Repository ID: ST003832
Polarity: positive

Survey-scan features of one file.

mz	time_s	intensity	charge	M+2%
103.955	1133	4.5e4	-	-
205.086	1135	4.1e4	-	-
674.746	1136	9.4e4	-	-
652.766	1136	8.2e4	-	-
922.749	1136	4.8e4	-	-
537.166	1136	4.2e4	-	-
462.820	1138	4.0e5	-	-
440.838	1138	2.4e5	-	-
568.784	1138	2.2e5	-	-
129.139	1138	1.9e5	-	-
140.972	1138	1.8e5	-	-
542.857	1138	1.4e5	-	-
648.820	1138	1.3e5	-	-
586.820	1138	1.1e5	-	-
564.838	1138	1.1e5	-	-
670.803	1138	1.0e5	-	-
436.840	1138	9.5e4	-	-
74.096	1138	9.3e4	-	-
732.802	1138	7.9e4	-	-
245.233	1138	5.6e4	-	-
230.140	1138	5.0e4	-	-
101.071	1138	4.6e4	-	-
84.044	1138	4.5e4	-	-
780.711	1138	4.4e4	-	-
900.766	1138	4.4e4	-	-
820.731	1138	4.4e4	-	-
418.856	1139	3.0e5	-	-
502.812	1139	2.0e5	-	-
268.902	1139	2.0e5	-	-
480.856	1139	1.7e5	-	-
502.838	1139	1.7e5	-	-
396.873	1139	1.6e5	-	-
524.821	1139	1.5e5	-	-
330.876	1139	1.2e5	-	-
546.803	1139	1.1e5	-	-
608.803	1139	1.0e5	-	-
608.776	1139	9.6e4	-	-
224.128	1139	9.2e4	-	-
692.783	1139	8.6e4	-	-
630.784	1139	8.3e4	-	-
